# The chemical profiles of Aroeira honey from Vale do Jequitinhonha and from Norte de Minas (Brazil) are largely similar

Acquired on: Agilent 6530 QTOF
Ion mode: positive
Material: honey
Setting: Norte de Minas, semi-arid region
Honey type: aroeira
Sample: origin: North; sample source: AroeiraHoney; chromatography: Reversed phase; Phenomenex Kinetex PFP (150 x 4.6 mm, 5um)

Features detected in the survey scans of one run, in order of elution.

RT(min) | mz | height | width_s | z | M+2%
10.14 | 308.112 | 1.6e3 | 8 | - | -
10.14 | 197.071 | 1.2e3 | 5 | - | -
10.14 | 103.054 | 1.1e3 | 6 | - | -
10.14 | 282.113 | 1.0e3 | 4 | - | -
10.14 | 232.029 | 1.0e3 | 5 | - | -
10.15 | 350.174 | 1.5e3 | 5 | - | -
10.15 | 137.963 | 1.1e3 | 38 | - | -
10.15 | 238.044 | 9.9e2 | 3 | - | -
10.15 | 112.955 | 1.9e3 | 20 | - | -
10.15 | 317.154 | 1.7e3 | 7 | - | -
10.15 | 267.112 | 1.4e3 | 6 | - | -
10.15 | 201.124 | 1.1e3 | 7 | - | -
10.15 | 251.123 | 1.1e3 | 4 | - | -
10.15 | 262.179 | 1.0e3 | 5 | - | -
10.15 | 188.038 | 1.0e3 | 5 | - | -
10.16 | 425.171 | 1.5e3 | 4 | - | -
10.16 | 161.061 | 1.4e3 | 10 | - | -
10.17 | 180.102 | 2.7e3 | 4 | 1 | -
10.17 | 109.065 | 1.8e3 | 6 | - | -
10.18 | 455.181 | 4.2e3 | 5 | 1 | -
10.18 | 227.111 | 2.7e3 | 5 | - | -
10.18 | 211.027 | 1.9e3 | 4 | - | -
10.18 | 137.058 | 1.8e3 | 7 | - | -
10.19 | 381.144 | 3.0e3 | 93 | 1 | -
10.19 | 349.100 | 2.6e3 | 34 | - | -
10.19 | 227.109 | 2.5e3 | 10 | - | -
10.19 | 136.112 | 1.7e3 | 18 | - | -
10.19 | 301.190 | 1.4e3 | 8 | - | -
10.19 | 414.164 | 1.2e3 | 4 | - | -
10.20 | 348.106 | 2.2e3 | 27 | - | -
10.20 | 134.060 | 2.0e3 | 5 | - | -
10.20 | 387.142 | 1.5e3 | 7 | - | -
10.20 | 167.063 | 1.1e3 | 7 | - | -
10.20 | 377.178 | 1.1e3 | 6 | - | -
10.21 | 306.206 | 4.4e3 | 5 | 1 | -
10.21 | 209.153 | 2.1e3 | 4 | - | -
10.21 | 274.106 | 1.4e3 | 7 | - | -
10.21 | 495.243 | 1.3e3 | 5 | - | -
10.21 | 433.142 | 1.1e3 | 6 | - | -
10.21 | 261.126 | 2.1e3 | 8 | - | -
10.21 | 149.059 | 1.8e3 | 8 | - | -
10.21 | 167.035 | 1.4e3 | 3 | - | -
10.21 | 213.071 | 1.3e3 | 5 | - | -
10.21 | 268.067 | 9.9e2 | 6 | - | -
10.22 | 279.162 | 1.8e3 | 3 | - | -
10.22 | 201.121 | 1.5e3 | 10 | - | -
10.22 | 373.143 | 1.2e3 | 7 | - | -
10.22 | 249.146 | 1.2e3 | 5 | - | -
10.22 | 305.155 | 1.0e3 | 8 | - | -
10.23 | 181.085 | 1.3e3 | 6 | - | -
10.24 | 341.141 | 2.1e3 | 3 | 1 | -
10.24 | 126.968 | 1.3e3 | 14 | - | -
10.24 | 120.907 | 1.1e3 | 18 | - | -
10.24 | 257.135 | 1.1e3 | 5 | - | -
10.24 | 241.096 | 1.1e3 | 5 | - | -
10.25 | 308.114 | 2.1e3 | 14 | - | -
10.25 | 273.098 | 1.6e3 | 3 | - | -
10.25 | 261.121 | 1.4e3 | 5 | - | -
10.26 | 269.128 | 2.4e3 | 5 | - | -
10.26 | 297.097 | 2.2e3 | 7 | - | -
10.26 | 146.060 | 2.1e3 | 5 | - | -
10.26 | 308.111 | 1.6e3 | 7 | - | -
10.26 | 217.107 | 1.3e3 | 7 | - | -
10.27 | 110.071 | 1.3e3 | 12 | - | -
10.27 | 133.101 | 1.3e3 | 5 | - | -
10.27 | 170.996 | 1.2e3 | 21 | - | -
10.27 | 179.068 | 1.2e3 | 12 | - | -
10.28 | 161.132 | 2.7e3 | 4 | - | -
10.28 | 248.132 | 2.4e3 | 4 | - | -
10.28 | 135.116 | 1.8e3 | 6 | - | -
10.28 | 123.115 | 1.8e3 | 10 | - | -
10.28 | 306.112 | 1.6e3 | 4 | - | -
10.28 | 160.074 | 1.5e3 | 5 | - | -
10.28 | 137.095 | 1.4e3 | 9 | - | -
10.28 | 351.140 | 1.4e3 | 3 | - | -
10.28 | 144.044 | 1.3e3 | 7 | - | -
10.28 | 167.106 | 1.2e3 | 17 | - | -
10.29 | 309.102 | 3.5e3 | 3 | - | -
10.29 | 439.186 | 3.3e3 | 4 | 1 | -
10.29 | 416.251 | 1.6e3 | 4 | - | -
10.29 | 179.143 | 1.6e3 | 4 | - | -
10.29 | 347.166 | 1.1e3 | 9 | - | -
10.29 | 127.075 | 1.0e3 | 6 | - | -
10.30 | 119.085 | 3.4e3 | 6 | - | -
10.30 | 165.127 | 3.3e3 | 5 | - | -
10.30 | 147.115 | 3.2e3 | 4 | - | -
10.30 | 369.145 | 1.3e3 | 5 | - | -
10.30 | 475.206 | 1.3e3 | 6 | - | -
10.30 | 223.062 | 1.1e3 | 3 | - | -
10.30 | 163.113 | 1.1e3 | 6 | - | -
10.30 | 441.297 | 1.0e3 | 11 | - | -
10.30 | 120.955 | 1.0e3 | 9 | - | -
10.31 | 123.099 | 2.9e3 | 16 | - | -
10.31 | 356.175 | 2.0e3 | 5 | - | -
10.31 | 367.065 | 1.9e3 | 26 | - | -
10.31 | 399.223 | 1.2e3 | 4 | - | -
10.31 | 152.981 | 1.1e3 | 23 | - | -
10.32 | 372.079 | 1.2e3 | 4 | - | -
10.32 | 288.124 | 4.2e3 | 5 | 1 | -
10.32 | 227.104 | 2.4e3 | 4 | - | -
10.32 | 197.070 | 1.4e3 | 9 | - | -
10.32 | 258.111 | 1.3e3 | 6 | - | -
10.32 | 316.117 | 1.0e3 | 5 | - | -
10.33 | 270.113 | 2.7e3 | 3 | - | -
10.33 | 304.191 | 1.4e3 | 5 | - | -
10.33 | 242.117 | 1.2e3 | 8 | - | -
10.33 | 307.111 | 1.1e3 | 8 | - | -
10.33 | 260.129 | 1.0e3 | 13 | - | -
10.33 | 443.801 | 1.0e3 | 4 | - | -
10.33 | 359.225 | 1.0e3 | 3 | - | -
10.34 | 367.129 | 4.2e3 | 5 | 1 | -
10.34 | 271.113 | 1.1e3 | 5 | - | -
10.34 | 261.044 | 1.0e3 | 9 | - | -
10.35 | 144.102 | 1.1e3 | 17 | - | -
10.35 | 289.122 | 1.1e3 | 9 | - | -
10.35 | 194.118 | 1.0e3 | 34 | - | -
10.35 | 365.109 | 1.0e3 | 2 | - | -
10.36 | 348.126 | 1.4e3 | 3 | - | -
10.36 | 361.143 | 1.4e3 | 4 | - | -
10.37 | 241.106 | 1.4e3 | 6 | - | -
10.37 | 273.131 | 1.2e3 | 17 | - | -
10.37 | 201.123 | 1.1e3 | 12 | - | -
10.37 | 435.187 | 1.0e3 | 5 | - | -
10.37 | 283.109 | 3.9e3 | 5 | 1 | -
10.37 | 214.105 | 2.1e3 | 3 | - | -
10.38 | 261.125 | 1.3e3 | 5 | - | -
10.38 | 137.097 | 1.1e3 | 11 | - | -
10.38 | 136.113 | 1.0e3 | 3 | - | -
10.38 | 150.126 | 1.0e3 | 10 | - | -
10.39 | 303.146 | 1.3e3 | 14 | - | -
10.39 | 305.156 | 1.3e3 | 9 | - | -
10.39 | 105.034 | 1.1e3 | 20 | - | -
10.40 | 309.101 | 2.3e3 | 6 | - | -
10.40 | 161.131 | 2.0e3 | 4 | - | -
10.40 | 109.077 | 1.5e3 | 18 | - | -
10.40 | 279.159 | 1.4e3 | 18 | - | -
10.40 | 144.080 | 1.3e3 | 7 | - | -
10.40 | 167.034 | 1.2e3 | 8 | - | -
10.40 | 365.104 | 1.1e3 | 3 | - | -
10.40 | 209.113 | 9.8e2 | 5 | - | -
10.41 | 120.080 | 3.8e3 | 6 | - | -
10.41 | 121.100 | 3.8e3 | 6 | - | -
10.41 | 107.084 | 3.2e3 | 4 | - | -
10.41 | 123.097 | 3.2e3 | 4 | - | -
10.41 | 165.127 | 3.0e3 | 4 | - | -
10.41 | 287.110 | 1.3e3 | 5 | - | -
10.41 | 385.147 | 1.2e3 | 3 | - | -
10.41 | 288.121 | 1.1e3 | 3 | - | -
10.41 | 425.167 | 9.8e2 | 6 | - | -
10.42 | 207.099 | 3.1e3 | 3 | - | -
10.42 | 185.072 | 1.8e3 | 5 | - | -
10.42 | 327.136 | 1.1e3 | 6 | - | -
10.42 | 293.127 | 1.1e3 | 10 | - | -
10.42 | 124.084 | 1.1e3 | 4 | - | -
10.42 | 353.303 | 9.9e2 | 11 | - | -
10.42 | 147.116 | 2.2e3 | 8 | - | -
10.42 | 310.117 | 1.2e3 | 4 | - | -
10.43 | 284.222 | 4.1e3 | 5 | 1 | -
10.43 | 109.101 | 2.8e3 | 8 | - | -
10.43 | 131.085 | 1.7e3 | 5 | - | -
10.43 | 520.333 | 1.7e3 | 4 | - | -
10.43 | 329.171 | 1.6e3 | 23 | - | -
10.43 | 249.108 | 1.4e3 | 13 | - | -
10.43 | 317.118 | 1.4e3 | 2 | - | -
10.43 | 139.076 | 1.3e3 | 11 | - | -
10.43 | 227.123 | 1.3e3 | 2 | - | -
10.43 | 257.132 | 1.1e3 | 5 | - | -
10.44 | 526.290 | 3.3e3 | 4 | - | -
10.44 | 351.170 | 2.2e3 | 7 | 1 | -
10.44 | 503.305 | 1.6e3 | 4 | - | -
10.44 | 497.193 | 1.6e3 | 3 | - | -
10.44 | 321.094 | 1.2e3 | 9 | - | -
10.44 | 425.172 | 1.1e3 | 4 | - | -
10.44 | 104.107 | 9.9e2 | 16 | - | -
10.45 | 189.127 | 3.5e3 | 8 | - | -
10.45 | 197.070 | 2.5e3 | 3 | - | -
10.45 | 371.161 | 2.2e3 | 4 | - | -
10.45 | 219.060 | 2.1e3 | 6 | - | -
10.45 | 124.991 | 1.5e3 | 10 | - | -
10.45 | 373.149 | 1.5e3 | 6 | - | -
10.45 | 388.131 | 1.5e3 | 24 | - | -
10.45 | 389.180 | 1.1e3 | 4 | - | -
10.46 | 293.099 | 2.6e3 | 4 | - | -
10.46 | 312.164 | 2.5e3 | 5 | - | -
10.46 | 229.017 | 1.9e3 | 4 | - | -
10.46 | 263.127 | 1.9e3 | 6 | - | -
10.46 | 211.005 | 1.8e3 | 5 | - | -
10.46 | 353.152 | 1.3e3 | 5 | - | -
10.46 | 225.148 | 1.3e3 | 6 | - | -
10.46 | 393.106 | 1.3e3 | 4 | - | -
10.46 | 235.026 | 1.3e3 | 8 | - | -
10.46 | 179.064 | 1.2e3 | 5 | - | -
10.46 | 264.102 | 1.2e3 | 4 | - | -
10.46 | 139.006 | 1.1e3 | 9 | - | -
10.46 | 265.021 | 1.1e3 | 5 | - | -
10.46 | 265.102 | 1.0e3 | 5 | - | -
10.47 | 123.116 | 4.2e3 | 5 | - | -
10.47 | 365.096 | 1.9e3 | 3 | - | -
10.47 | 200.061 | 1.7e3 | 8 | - | -
10.47 | 211.002 | 1.4e3 | 5 | - | -
10.47 | 328.143 | 1.2e3 | 5 | - | -
10.47 | 377.215 | 1.1e3 | 5 | - | -
10.48 | 195.033 | 2.8e3 | 6 | - | -
10.48 | 287.109 | 2.5e3 | 4 | - | -
10.48 | 100.932 | 1.6e3 | 49 | - | -
10.48 | 315.158 | 1.5e3 | 8 | - | -
10.48 | 111.080 | 1.3e3 | 7 | - | -
10.48 | 241.042 | 1.1e3 | 6 | - | -
10.48 | 138.089 | 1.5e3 | 7 | - | -
10.48 | 127.073 | 1.3e3 | 28 | - | -
10.48 | 167.061 | 1.3e3 | 3 | - | -
10.48 | 539.265 | 1.1e3 | 4 | - | -
10.48 | 159.082 | 1.1e3 | 10 | - | -
10.49 | 315.154 | 1.9e3 | 9 | 1 | -
10.49 | 393.110 | 1.8e3 | 4 | - | -
10.49 | 289.153 | 1.0e3 | 4 | - | -
10.50 | 317.119 | 1.1e3 | 4 | - | -
10.52 | 200.059 | 2.8e3 | 9 | - | -
10.52 | 355.130 | 2.3e3 | 5 | - | -
10.52 | 374.195 | 1.5e3 | 4 | - | -
10.52 | 167.063 | 1.5e3 | 4 | - | -
10.52 | 265.025 | 1.2e3 | 4 | - | -
10.52 | 455.180 | 1.2e3 | 6 | - | -
10.53 | 197.048 | 2.9e3 | 6 | - | -
10.53 | 249.147 | 2.1e3 | 5 | - | -
10.53 | 125.096 | 1.6e3 | 8 | - | -
10.53 | 181.078 | 1.0e3 | 6 | - | -
10.53 | 209.153 | 2.8e3 | 5 | - | -
10.53 | 108.080 | 2.4e3 | 51 | - | -
10.53 | 217.103 | 1.6e3 | 3 | - | -
10.53 | 308.222 | 1.4e3 | 3 | - | -
10.53 | 116.930 | 1.3e3 | 5 | - | -
10.53 | 383.130 | 1.1e3 | 5 | - | -
10.53 | 137.063 | 1.0e3 | 4 | - | -
10.54 | 240.942 | 2.5e3 | 43 | - | -
10.54 | 162.110 | 1.4e3 | 19 | - | -
10.54 | 167.036 | 1.3e3 | 10 | - | -
10.54 | 273.096 | 1.0e3 | 5 | - | -
10.55 | 199.063 | 3.1e3 | 8 | - | -
10.55 | 385.149 | 2.2e3 | 4 | - | -
10.55 | 303.178 | 1.7e3 | 12 | - | -
10.55 | 318.160 | 1.1e3 | 8 | - | -
10.56 | 385.144 | 2.1e3 | 8 | - | -
10.56 | 371.162 | 1.7e3 | 8 | - | -
10.56 | 311.105 | 1.6e3 | 5 | - | -
10.56 | 155.072 | 1.4e3 | 7 | - | -
10.56 | 376.128 | 1.3e3 | 4 | - | -
10.57 | 477.201 | 3.4e3 | 5 | 1 | -
10.57 | 323.139 | 1.8e3 | 4 | - | -
10.57 | 369.148 | 1.4e3 | 8 | - | -
10.57 | 478.202 | 1.1e3 | 4 | - | -
10.57 | 279.160 | 1.0e3 | 8 | - | -
10.58 | 317.114 | 1.3e3 | 6 | - | -
10.58 | 239.127 | 1.3e3 | 4 | - | -
10.58 | 245.076 | 1.2e3 | 6 | - | -
10.58 | 111.091 | 1.0e3 | 12 | - | -
10.59 | 347.120 | 3.1e3 | 42 | - | -
10.59 | 307.114 | 1.7e3 | 5 | - | -
10.59 | 114.067 | 9.9e2 | 6 | - | -
10.60 | 173.080 | 3.4e3 | 7 | - | -
10.60 | 333.154 | 2.2e3 | 9 | - | -
10.60 | 217.108 | 2.2e3 | 7 | - | -
10.60 | 281.096 | 1.4e3 | 10 | - | -
10.60 | 353.156 | 1.2e3 | 11 | - | -
10.60 | 165.092 | 1.0e3 | 5 | - | -
10.60 | 223.129 | 9.8e2 | 8 | - | -
10.61 | 289.128 | 1.2e3 | 3 | - | -
10.62 | 363.124 | 1.8e3 | 3 | - | -
10.62 | 126.967 | 1.1e3 | 21 | - | -
10.62 | 349.143 | 1.1e3 | 5 | - | -
10.62 | 365.119 | 1.0e3 | 4 | - | -
10.63 | 251.125 | 4.1e3 | 4 | - | -
10.63 | 167.069 | 2.9e3 | 4 | - | -
10.63 | 371.080 | 2.7e3 | 2 | - | -
10.63 | 177.020 | 2.2e3 | 4 | - | -
10.63 | 280.146 | 2.0e3 | 4 | - | -
10.63 | 225.015 | 1.5e3 | 6 | - | -
10.63 | 106.042 | 1.4e3 | 4 | - | -
10.63 | 302.995 | 1.2e3 | 4 | - | -
10.63 | 309.126 | 1.1e3 | 4 | - | -
10.63 | 241.120 | 1.1e3 | 4 | - | -
10.63 | 266.995 | 1.0e3 | 4 | - | -
10.64 | 186.043 | 4.3e3 | 3 | - | -
10.64 | 235.045 | 2.9e3 | 3 | 1 | 41
10.64 | 179.142 | 2.8e3 | 32 | - | -
10.64 | 189.050 | 2.7e3 | 5 | - | -
10.64 | 407.055 | 2.1e3 | 3 | - | -
10.64 | 401.109 | 2.1e3 | 6 | - | -
10.64 | 240.995 | 1.8e3 | 4 | - | -
10.64 | 391.079 | 1.5e3 | 3 | - | -
10.64 | 460.277 | 1.4e3 | 4 | - | -
10.64 | 279.156 | 1.4e3 | 7 | - | -
10.64 | 110.069 | 1.2e3 | 18 | - | -
10.64 | 136.111 | 1.1e3 | 29 | - | -
10.64 | 340.164 | 3.4e3 | 4 | - | -
10.64 | 240.992 | 1.7e3 | 4 | - | -
10.64 | 357.100 | 1.7e3 | 3 | - | -
10.64 | 280.095 | 1.5e3 | 4 | - | -
10.64 | 388.131 | 1.2e3 | 13 | - | -
10.64 | 136.113 | 1.0e3 | 6 | - | -
10.64 | 383.149 | 1.0e3 | 2 | - | -
10.65 | 517.226 | 2.0e3 | 6 | - | -
10.65 | 353.303 | 1.2e3 | 15 | - | -
10.65 | 349.181 | 1.2e3 | 10 | - | -
10.65 | 239.125 | 1.1e3 | 4 | - | -
10.65 | 350.101 | 1.0e3 | 3 | - | -
10.65 | 273.180 | 1.0e3 | 9 | - | -
10.66 | 113.963 | 2.1e3 | 115 | - | -
10.66 | 345.153 | 2.0e3 | 5 | - | -
10.66 | 371.126 | 1.7e3 | 5 | - | -
10.66 | 133.099 | 1.5e3 | 12 | - | -
10.66 | 210.122 | 1.3e3 | 9 | - | -
10.66 | 289.124 | 1.1e3 | 9 | - | -
10.67 | 111.088 | 1.4e3 | 9 | - | -
10.68 | 351.135 | 1.1e3 | 9 | - | -
10.69 | 263.089 | 2.2e3 | 5 | - | -
10.69 | 211.026 | 1.4e3 | 12 | - | -
10.69 | 437.175 | 9.8e2 | 4 | - | -
10.69 | 379.101 | 1.9e3 | 8 | - | -
10.69 | 255.083 | 1.3e3 | 3 | - | -
10.70 | 455.181 | 3.8e3 | 5 | - | -
10.70 | 383.124 | 2.5e3 | 5 | 1 | -
10.70 | 286.975 | 1.5e3 | 4 | - | -
10.70 | 266.056 | 1.4e3 | 5 | - | -
10.70 | 292.983 | 1.3e3 | 4 | - | -
10.70 | 421.150 | 1.3e3 | 2 | - | -
10.70 | 190.050 | 1.2e3 | 6 | - | -
10.70 | 515.153 | 1.1e3 | 14 | - | -
10.70 | 547.334 | 1.1e3 | 3 | - | -
10.70 | 126.968 | 9.9e2 | 5 | - | -
10.71 | 135.079 | 3.6e3 | 4 | - | -
10.71 | 161.058 | 2.9e3 | 4 | - | -
10.71 | 134.070 | 2.8e3 | 4 | - | -
10.71 | 118.041 | 1.9e3 | 4 | - | -
10.71 | 333.003 | 1.7e3 | 5 | - | -
10.71 | 109.011 | 1.4e3 | 6 | - | -
10.71 | 279.118 | 1.2e3 | 8 | - | -
10.71 | 415.092 | 1.2e3 | 5 | - | -
10.71 | 547.200 | 1.1e3 | 11 | - | -
10.71 | 309.121 | 1.1e3 | 7 | - | -
10.71 | 369.062 | 1.0e3 | 12 | - | -
10.71 | 348.119 | 1.0e3 | 5 | - | -
10.72 | 219.061 | 4.2e3 | 5 | - | -
10.72 | 179.069 | 2.4e3 | 10 | - | -
10.72 | 220.096 | 2.4e3 | 5 | - | -
10.72 | 453.080 | 2.3e3 | 4 | - | -
10.72 | 123.079 | 2.2e3 | 10 | - | -
10.72 | 119.048 | 2.0e3 | 5 | - | -
10.72 | 221.093 | 1.9e3 | 4 | - | -
10.72 | 251.000 | 1.5e3 | 3 | - | -
10.72 | 281.093 | 1.5e3 | 4 | - | -
10.72 | 257.022 | 1.3e3 | 5 | - | -
10.72 | 107.048 | 1.3e3 | 11 | - | -
10.72 | 103.053 | 9.8e2 | 29 | - | -
10.73 | 281.034 | 4.3e3 | 5 | - | -
10.73 | 265.055 | 3.8e3 | 4 | - | -
10.73 | 324.134 | 1.9e3 | 5 | - | -
10.73 | 108.055 | 1.8e3 | 4 | - | -
10.73 | 351.135 | 1.6e3 | 4 | - | -
10.73 | 387.160 | 1.3e3 | 7 | - | -
10.73 | 151.112 | 1.2e3 | 6 | - | -
10.73 | 221.009 | 1.1e3 | 3 | - | -
10.73 | 159.084 | 1.1e3 | 6 | - | -
10.74 | 148.074 | 3.5e3 | 5 | - | -
10.74 | 350.111 | 1.8e3 | 3 | - | -
10.74 | 174.090 | 1.4e3 | 4 | - | -
10.74 | 401.169 | 1.2e3 | 11 | - | -
10.74 | 293.134 | 1.1e3 | 4 | - | -
10.75 | 315.138 | 3.7e3 | 6 | - | -
10.75 | 261.045 | 1.3e3 | 13 | - | -
10.75 | 204.980 | 1.2e3 | 5 | - | -
10.75 | 214.016 | 1.3e3 | 4 | - | -
10.75 | 100.954 | 1.2e3 | 5 | - | -
10.76 | 118.065 | 4.2e3 | 4 | - | -
10.76 | 165.053 | 2.6e3 | 8 | - | -
10.76 | 285.126 | 1.8e3 | 10 | - | -
10.76 | 261.126 | 1.8e3 | 4 | - | -
10.76 | 280.096 | 1.4e3 | 4 | - | -
10.76 | 260.025 | 1.2e3 | 3 | - | -
10.77 | 363.133 | 3.5e3 | 4 | 1 | -
10.77 | 371.125 | 2.0e3 | 5 | - | -
10.77 | 373.182 | 1.5e3 | 7 | - | -
10.77 | 137.964 | 1.2e3 | 15 | - | -
10.77 | 312.135 | 1.1e3 | 8 | - | -
10.77 | 223.063 | 1.0e3 | 4 | - | -
10.78 | 245.075 | 1.7e3 | 9 | - | -
10.78 | 223.093 | 1.6e3 | 14 | - | -
10.78 | 198.053 | 1.2e3 | 4 | - | -
10.78 | 265.144 | 1.1e3 | 5 | - | -
10.79 | 158.059 | 3.7e3 | 5 | - | -
10.79 | 176.071 | 2.6e3 | 5 | - | -
10.79 | 347.200 | 2.2e3 | 4 | - | -
10.79 | 265.102 | 1.5e3 | 7 | - | -
10.79 | 346.126 | 1.3e3 | 6 | - | -
10.79 | 265.141 | 1.2e3 | 6 | - | -
10.79 | 126.965 | 1.1e3 | 7 | - | -
10.79 | 249.137 | 1.1e3 | 2 | - | -
10.80 | 353.152 | 2.2e3 | 19 | - | -
10.80 | 117.108 | 1.6e3 | 4 | - | -
10.80 | 365.102 | 1.5e3 | 4 | - | -
